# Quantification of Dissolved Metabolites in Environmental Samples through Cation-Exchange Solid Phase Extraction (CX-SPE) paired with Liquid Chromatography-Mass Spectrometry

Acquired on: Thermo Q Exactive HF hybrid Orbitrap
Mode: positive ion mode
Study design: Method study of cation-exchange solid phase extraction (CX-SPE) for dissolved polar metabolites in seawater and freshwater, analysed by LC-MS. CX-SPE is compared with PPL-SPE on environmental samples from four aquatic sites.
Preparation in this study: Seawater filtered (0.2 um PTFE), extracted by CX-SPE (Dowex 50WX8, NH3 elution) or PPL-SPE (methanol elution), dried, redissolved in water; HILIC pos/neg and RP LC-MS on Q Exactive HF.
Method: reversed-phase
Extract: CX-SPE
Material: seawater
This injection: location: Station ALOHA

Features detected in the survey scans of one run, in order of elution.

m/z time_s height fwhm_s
110.522 120 1.3e5 3
178.050 121 1.7e5 5
204.139 121 1.4e5 4
230.085 121 2.2e5 4
246.008 121 1.3e5 5
155.529 121 9.8e4 5
190.098 122 5.2e5 3
191.084 122 4.9e5 3
170.105 122 2.1e5 3
139.092 122 1.0e5 3
253.055 122 9.1e4 3
167.034 123 1.8e5 4
152.095 123 1.8e5 3
154.060 123 1.7e5 3
190.078 123 1.5e5 3
144.021 123 1.4e5 5
165.568 123 1.2e5 3
153.026 123 1.2e5 4
145.055 123 1.1e5 3
228.105 123 1.1e5 16
294.081 123 9.7e4 3
142.552 123 8.2e4 3
187.144 123 1.5e5 3
110.522 123 1.5e5 3
99.014 123 1.0e5 9
233.129 124 1.9e5 4
199.094 124 1.7e5 4
169.086 124 1.5e5 6
101.060 124 1.8e5 6
250.180 125 8.1e4 7
116.107 126 2.0e5 7
105.034 126 4.2e5 3
365.158 126 1.6e5 5
130.539 126 1.5e5 3
183.078 126 9.5e4 3
247.039 126 8.3e4 3
110.522 127 1.2e5 2
142.047 127 1.4e5 3
91.055 127 1.4e5 9
294.207 127 1.3e5 5
206.118 127 1.4e5 6
136.076 128 1.9e5 4
121.029 128 8.1e4 4
210.149 128 2.5e5 9
404.249 128 9.0e4 6
160.076 129 1.4e5 5
129.052 129 1.6e5 233
97.515 129 1.0e5 119
224.071 130 1.6e5 3
212.165 130 4.6e5 5
358.207 130 3.3e5 4
222.149 130 2.1e5 5
184.540 130 1.5e5 114
170.118 130 1.1e5 7
110.522 131 1.3e5 5
139.982 132 1.3e5 188
99.014 133 9.7e4 21
300.265 133 9.4e4 5
216.096 133 3.2e5 86
208.133 133 2.8e5 10
228.173 133 2.2e5 4
453.344 133 1.2e5 3
174.091 133 1.1e5 4
265.132 133 1.1e5 4
159.149 133 9.9e4 3
326.280 133 8.1e4 4
209.165 134 4.1e5 5
475.326 134 2.0e5 4
161.071 134 9.3e4 3
282.207 134 9.1e4 4
222.076 135 9.1e4 8
238.180 135 8.1e4 5
188.564 136 2.4e5 34
179.037 136 1.9e5 347
187.152 136 1.0e5 4
162.058 136 8.2e4 4
110.522 136 1.2e5 3
160.076 137 4.8e5 4
288.160 138 1.1e5 6
156.102 138 1.2e5 4
174.113 138 1.1e5 4
110.522 138 1.4e5 2
189.066 138 8.2e4 4
280.064 139 9.6e4 3
406.042 139 8.3e4 4
238.144 139 8.1e4 6
174.149 140 1.5e5 4
224.165 140 1.0e5 9
198.149 140 4.5e5 7
240.160 141 9.0e4 4
133.029 141 9.9e4 4
262.180 141 1.1e5 5
197.097 142 1.6e5 4
151.092 142 2.0e5 4
110.522 142 1.4e5 3
294.207 143 3.0e5 4
127.021 143 1.6e5 4
160.133 143 8.1e4 4
110.522 144 1.5e5 4
219.113 145 1.4e5 5
115.076 146 1.3e5 6
166.050 147 1.2e5 8
182.118 147 1.0e5 5
200.165 147 1.2e5 9
110.522 148 1.4e5 3
217.107 149 8.2e4 3
127.076 151 1.7e5 5
99.014 151 1.0e5 2
220.134 151 8.9e4 6
109.102 151 1.4e5 10
213.925 151 9.1e4 3
127.076 152 1.4e5 1
153.001 152 1.3e5 6
187.144 152 1.9e5 4
255.944 152 1.7e5 207
250.144 152 1.2e5 4
222.149 152 2.5e5 9
135.044 152 1.6e5 6
180.102 152 1.0e5 6
125.060 153 4.1e5 5
99.014 153 8.8e4 4
124.076 154 5.7e5 5
349.053 154 2.6e5 4
390.080 154 1.7e5 4
211.144 154 1.3e5 4
365.026 155 8.3e4 4
190.072 155 1.0e5 4
167.056 155 2.4e5 4
149.045 155 1.8e5 3
367.064 155 1.1e5 4
110.522 156 1.3e5 2
326.037 156 8.5e4 5
195.138 156 8.3e4 4
143.107 157 9.9e4 7
174.113 157 4.7e5 4
211.133 158 1.1e5 7
129.091 158 1.0e5 12
127.021 158 5.9e5 5
296.222 159 1.8e5 4
123.117 159 1.4e5 5
145.134 159 1.4e5 5
236.165 159 1.0e5 5
224.165 159 9.3e4 6
278.212 160 1.2e5 4
251.176 161 1.7e5 4
172.133 161 1.4e5 7
99.014 161 8.5e4 7
155.107 162 1.4e5 6
246.149 165 1.7e5 4
109.065 165 1.3e5 5
111.081 165 1.4e5 12
169.086 165 1.8e5 7
232.154 166 1.2e5 6
130.123 167 8.4e4 6
168.138 167 1.3e5 14
110.522 167 1.3e5 7
154.123 167 1.1e5 27
260.151 168 1.6e5 94
409.184 168 1.0e5 6
416.286 169 4.6e5 5
371.228 169 4.1e5 5
110.009 169 8.5e4 143
127.076 170 2.0e5 8
248.072 170 8.4e4 6
394.213 170 1.6e5 6
99.014 171 1.2e5 10
110.522 172 1.3e5 4
188.564 172 2.4e5 19
208.133 173 1.7e5 4
186.149 174 5.2e5 5
402.234 174 2.1e5 5
316.053 174 1.1e5 136
191.082 174 9.5e4 4
111.044 174 8.9e4 6
153.091 174 1.6e5 13
171.102 175 1.2e5 12
222.149 176 1.8e5 7
136.039 176 1.5e5 4
182.106 177 1.5e5 4
263.058 177 1.3e5 4
252.198 178 2.4e5 5
145.122 178 1.9e5 5
347.241 178 1.1e5 3
131.064 178 8.5e4 3
101.097 178 2.2e5 5
201.089 178 1.6e5 4
121.557 178 1.5e5 3
186.044 178 1.5e5 4
149.035 178 1.1e5 240
99.014 178 9.2e4 4
222.511 178 8.9e4 4
119.054 178 1.4e5 4
262.050 178 9.9e4 6
228.102 178 1.3e5 5
142.123 178 1.1e5 5
162.091 179 8.9e4 6
211.144 179 1.5e5 4
110.522 179 1.0e5 2
151.091 180 8.9e4 2
229.108 181 1.6e5 8
248.165 181 1.1e5 5
99.014 181 8.5e4 4
197.097 182 2.2e5 4
151.092 182 1.9e5 4
170.081 182 9.7e4 5
150.085 183 5.5e5 5
212.165 183 2.5e5 7
226.180 184 1.7e5 7
129.055 184 1.4e5 5
110.522 184 1.4e5 5
125.060 184 1.2e5 8
177.055 184 2.3e5 28
101.060 184 1.3e5 5
229.141 184 9.2e4 10
308.222 185 1.2e5 4
222.113 185 1.1e5 6
207.159 185 1.1e5 10
208.133 186 1.8e5 5
252.217 186 8.4e4 9
186.149 186 5.3e5 6
95.086 186 2.4e5 6
141.091 187 1.3e5 9
100.025 188 1.1e5 167
143.107 188 1.4e5 5
232.154 188 9.8e4 6
192.066 189 1.5e5 4
244.100 189 1.3e5 4
134.060 190 3.3e5 5
278.212 190 8.7e4 4
147.044 191 4.1e5 4
110.522 193 1.3e5 8
120.056 193 1.0e5 4
149.060 193 8.2e4 11
129.128 194 8.1e4 5
168.138 195 1.4e5 19
188.564 195 2.1e5 18
130.123 196 2.6e5 5
302.175 196 1.6e5 6
130.967 196 1.0e5 53
202.086 198 4.3e5 5
270.113 199 1.6e5 5
135.097 201 4.8e5 4
138.055 202 4.4e5 5
157.047 203 2.4e5 177
164.071 204 1.3e5 5
226.180 204 4.5e5 7
301.137 204 1.3e5 9
180.102 204 1.2e5 7
271.152 205 1.7e5 8
249.170 205 1.1e5 5
308.222 205 8.1e4 4
322.051 206 2.8e5 4
136.076 206 1.3e5 5
210.538 206 9.4e4 3
188.564 206 2.7e5 10
111.021 206 2.5e5 136
212.128 206 1.3e5 4
110.522 208 1.5e5 12
227.070 208 2.3e5 4
188.564 209 2.8e5 3
280.191 209 1.1e5 7
102.533 209 8.3e4 2
135.117 211 9.3e4 5
173.071 211 1.0e5 10
102.533 212 8.7e4 3
125.096 212 1.0e5 6
222.515 213 1.0e5 2
296.243 213 3.0e5 8
135.044 213 2.4e5 5
143.107 213 1.2e5 6
224.092 213 8.9e4 4
335.138 213 8.3e4 8
252.159 213 8.3e4 8
99.532 213 3.3e5 177
333.589 213 9.1e4 4
219.104 214 1.8e5 4
157.086 214 1.8e5 4
299.795 214 1.1e5 2
345.127 214 9.5e4 3
92.523 214 8.7e4 41
213.925 214 8.3e4 6
208.036 214 2.7e5 3
218.524 214 1.4e5 4
175.097 214 1.2e5 4
299.061 214 9.7e4 4
218.097 214 8.8e4 3
188.563 214 3.0e5 5
338.025 214 2.1e5 4
254.070 214 1.6e5 4
148.052 214 1.4e5 4
222.513 215 1.1e5 7
116.002 215 4.2e5 289
168.565 215 8.5e4 17
243.044 215 2.3e5 4
188.564 216 2.9e5 8
141.091 216 1.2e5 7
216.096 216 2.7e5 8
202.144 216 8.2e4 4
157.134 216 2.1e5 5
91.028 217 1.3e5 14
179.064 217 4.0e5 6
242.139 217 8.4e4 4
161.060 218 8.2e4 5
316.064 218 4.6e5 3
274.144 218 3.8e5 4
136.076 218 1.7e5 7
415.254 219 3.3e5 4
102.533 219 9.7e4 1
241.105 219 8.6e4 4
460.312 219 3.5e5 5
200.128 219 9.0e4 5
113.060 220 1.4e5 5
453.210 220 1.0e5 4
102.533 220 1.0e5 2
204.139 222 4.2e5 4
446.260 223 2.5e5 3
173.081 223 4.6e5 2
195.088 223 1.4e5 251
111.044 223 8.5e4 5
141.037 224 2.0e5 4
155.070 224 1.2e5 4
102.533 225 1.0e5 5
164.071 226 1.3e5 4
124.076 226 1.2e5 5
188.564 226 2.9e5 8
169.142 227 9.0e4 13
169.050 227 8.4e4 4
151.039 227 1.6e5 4
308.222 228 8.7e4 5
310.238 228 3.3e5 5
177.149 228 8.1e4 6
323.077 230 9.4e4 3
260.165 230 9.6e4 6
234.149 231 9.3e4 28
115.958 232 8.2e4 137
236.113 232 3.1e5 4
210.538 232 2.6e5 3
231.051 232 1.7e5 3
219.544 232 1.1e5 3
264.144 232 9.3e4 3
216.096 233 2.3e5 98
159.065 233 2.0e5 3
101.060 233 5.7e5 5
127.016 233 1.5e5 4
217.191 233 1.2e5 7
236.186 233 5.5e5 4
213.110 233 5.1e5 4
155.047 233 4.1e5 4
208.155 233 2.5e5 5
205.060 233 1.3e5 4
188.128 234 4.4e5 3
233.186 234 2.5e5 3
228.136 234 1.9e5 4
109.102 234 1.8e5 10
167.107 234 1.6e5 5
131.107 234 1.3e5 4
124.112 234 1.2e5 3
102.533 234 1.2e5 6
142.123 234 2.5e5 4
212.165 234 1.5e5 21
210.110 234 1.2e5 4
172.133 234 3.0e5 9
141.037 235 3.9e5 5
188.564 235 3.3e5 6
102.533 236 1.3e5 5
316.191 236 1.2e5 4
206.118 236 9.0e4 5
323.077 237 1.4e5 4
248.165 237 1.8e5 4
232.133 237 8.1e4 7
232.170 238 1.3e5 8
260.165 238 9.2e4 4
292.100 239 1.7e5 3
314.085 239 3.8e5 3
252.217 239 1.9e5 4
250.180 239 1.2e5 4
207.159 240 3.8e5 4
229.141 240 1.2e5 4
224.186 240 1.3e5 4
102.533 241 1.5e5 8
188.564 241 3.4e5 3
358.270 241 1.5e5 3
188.165 242 3.3e5 3
139.112 242 1.5e5 5
188.564 242 3.1e5 4
320.186 243 1.7e5 5
230.118 243 2.2e5 4
174.055 243 1.0e5 3
161.060 244 1.9e5 4
163.075 245 1.3e5 8
133.065 245 8.9e4 4
222.149 245 9.2e4 6
145.142 245 1.9e5 5
236.165 246 1.4e5 65
141.037 246 1.2e5 6
313.141 248 1.5e5 13
257.136 248 1.2e5 6
280.212 248 1.0e5 5
316.064 248 8.3e4 2
194.118 248 2.4e5 182
